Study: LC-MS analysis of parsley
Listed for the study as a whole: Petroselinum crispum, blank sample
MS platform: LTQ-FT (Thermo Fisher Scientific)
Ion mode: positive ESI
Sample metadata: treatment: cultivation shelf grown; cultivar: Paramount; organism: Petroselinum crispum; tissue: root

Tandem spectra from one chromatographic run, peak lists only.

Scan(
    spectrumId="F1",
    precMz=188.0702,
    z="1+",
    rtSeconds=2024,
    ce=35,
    moz=np.array([170.074, 145.985, 144.099]),
    int=np.array([330, 10000, 1082])
)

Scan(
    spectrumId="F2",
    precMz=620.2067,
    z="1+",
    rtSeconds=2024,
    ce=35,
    moz=np.array([415.773, 254.045, 236.058, 205.115, 188.044]),
    int=np.array([781, 10000, 681, 370, 216])
)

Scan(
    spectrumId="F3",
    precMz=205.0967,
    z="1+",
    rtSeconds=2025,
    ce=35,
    moz=np.array([188.026]),
    int=np.array([10000])
)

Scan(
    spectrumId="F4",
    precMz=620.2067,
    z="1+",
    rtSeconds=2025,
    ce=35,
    moz=np.array([415.891, 415.096, 254.076, 236.139, 204.978, 188.044]),
    int=np.array([607, 230, 10000, 825, 363, 203])
)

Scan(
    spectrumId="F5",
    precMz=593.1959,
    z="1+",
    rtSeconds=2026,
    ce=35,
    moz=np.array([344.281, 205.068, 188.058]),
    int=np.array([276, 10000, 4509])
)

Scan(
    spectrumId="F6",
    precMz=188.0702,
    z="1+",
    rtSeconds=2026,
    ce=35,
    moz=np.array([170.036, 145.965, 144.111]),
    int=np.array([309, 10000, 1002])
)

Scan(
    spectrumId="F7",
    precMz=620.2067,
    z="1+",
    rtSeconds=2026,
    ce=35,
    moz=np.array([415.877, 414.965, 254.050, 236.140, 205.106]),
    int=np.array([771, 224, 10000, 723, 437])
)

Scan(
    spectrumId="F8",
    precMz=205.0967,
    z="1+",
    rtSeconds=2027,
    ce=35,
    moz=np.array([188.038]),
    int=np.array([10000])
)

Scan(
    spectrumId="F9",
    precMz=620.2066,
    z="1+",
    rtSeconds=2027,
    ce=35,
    moz=np.array([415.958, 415.181, 254.052, 236.140, 205.119]),
    int=np.array([589, 298, 10000, 774, 422])
)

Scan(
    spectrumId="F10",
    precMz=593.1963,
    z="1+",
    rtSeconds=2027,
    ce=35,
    moz=np.array([575.277, 344.233, 343.198, 327.085, 205.028, 188.010]),
    int=np.array([282, 298, 246, 261, 10000, 4797])
)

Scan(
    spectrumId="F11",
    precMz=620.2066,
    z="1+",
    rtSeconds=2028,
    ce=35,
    moz=np.array([415.655, 254.059, 236.086, 205.078]),
    int=np.array([941, 10000, 785, 359])
)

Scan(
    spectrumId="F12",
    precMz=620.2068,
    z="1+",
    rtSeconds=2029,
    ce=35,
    moz=np.array([415.758, 254.141, 236.029, 205.041]),
    int=np.array([542, 10000, 709, 379])
)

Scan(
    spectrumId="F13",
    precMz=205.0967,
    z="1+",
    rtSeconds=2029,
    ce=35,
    moz=np.array([188.028]),
    int=np.array([10000])
)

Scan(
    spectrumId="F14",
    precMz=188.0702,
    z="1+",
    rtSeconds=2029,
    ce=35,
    moz=np.array([170.031, 145.983, 144.028]),
    int=np.array([325, 10000, 1105])
)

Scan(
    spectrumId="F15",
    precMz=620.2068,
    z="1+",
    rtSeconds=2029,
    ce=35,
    moz=np.array([415.721, 254.059, 236.079, 205.115]),
    int=np.array([829, 10000, 618, 388])
)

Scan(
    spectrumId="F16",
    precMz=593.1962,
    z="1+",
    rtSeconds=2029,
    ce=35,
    moz=np.array([575.452, 344.148, 327.226, 205.001, 188.106]),
    int=np.array([414, 273, 234, 10000, 5020])
)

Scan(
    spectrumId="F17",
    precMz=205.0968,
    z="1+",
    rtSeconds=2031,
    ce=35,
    moz=np.array([188.017]),
    int=np.array([10000])
)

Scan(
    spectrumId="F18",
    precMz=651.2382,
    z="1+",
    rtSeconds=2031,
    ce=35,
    moz=np.array([633.221, 205.057, 187.979]),
    int=np.array([203, 10000, 4050])
)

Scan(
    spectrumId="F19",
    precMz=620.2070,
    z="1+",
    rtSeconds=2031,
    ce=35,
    moz=np.array([415.952, 415.342, 254.062, 236.140, 205.066]),
    int=np.array([618, 387, 10000, 543, 403])
)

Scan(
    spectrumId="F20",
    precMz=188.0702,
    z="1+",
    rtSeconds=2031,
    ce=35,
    moz=np.array([169.985, 145.996, 143.987]),
    int=np.array([331, 10000, 998])
)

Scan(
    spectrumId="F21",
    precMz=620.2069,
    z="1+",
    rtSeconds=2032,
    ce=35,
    moz=np.array([415.676, 254.045, 236.139, 205.086]),
    int=np.array([789, 10000, 847, 377])
)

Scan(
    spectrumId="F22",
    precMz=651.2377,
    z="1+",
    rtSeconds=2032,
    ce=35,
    moz=np.array([205.110, 187.988]),
    int=np.array([10000, 3533])
)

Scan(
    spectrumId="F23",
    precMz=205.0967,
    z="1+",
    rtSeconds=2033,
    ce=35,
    moz=np.array([188.041]),
    int=np.array([10000])
)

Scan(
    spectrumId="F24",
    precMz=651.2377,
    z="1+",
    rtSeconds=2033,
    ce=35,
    moz=np.array([205.034, 188.048]),
    int=np.array([10000, 4111])
)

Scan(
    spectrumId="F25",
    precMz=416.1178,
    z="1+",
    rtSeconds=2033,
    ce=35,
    moz=np.array([406.481, 401.069, 399.153, 398.254, 397.251, 379.904, 370.098, 369.214, 367.988, 361.698, 351.330, 345.653, 340.188, 326.147, 325.225, 281.182, 270.748, 254.060, 217.154, 173.076, 167.203, 139.096]),
    int=np.array([608, 327, 506, 3542, 3206, 1162, 308, 303, 258, 332, 262, 357, 742, 283, 1014, 469, 553, 10000, 357, 308, 561, 286])
)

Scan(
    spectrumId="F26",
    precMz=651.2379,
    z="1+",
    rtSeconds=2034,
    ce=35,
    moz=np.array([205.031, 188.052]),
    int=np.array([10000, 3728])
)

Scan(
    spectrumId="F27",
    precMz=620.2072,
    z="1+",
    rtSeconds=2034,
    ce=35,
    moz=np.array([254.045, 236.078, 205.139]),
    int=np.array([10000, 660, 530])
)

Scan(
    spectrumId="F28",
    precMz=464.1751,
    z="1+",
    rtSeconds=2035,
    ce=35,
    moz=np.array([446.431, 428.775, 356.217, 338.925, 338.252, 320.842, 302.935, 288.125, 284.925, 162.934, 159.060, 145.012]),
    int=np.array([364, 261, 348, 6416, 1044, 10000, 645, 276, 378, 1832, 233, 762])
)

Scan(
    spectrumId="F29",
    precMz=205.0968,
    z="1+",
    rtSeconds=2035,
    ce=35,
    moz=np.array([188.046]),
    int=np.array([10000])
)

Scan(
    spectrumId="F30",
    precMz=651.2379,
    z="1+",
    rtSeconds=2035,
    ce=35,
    moz=np.array([449.416, 205.059, 188.112]),
    int=np.array([218, 10000, 3538])
)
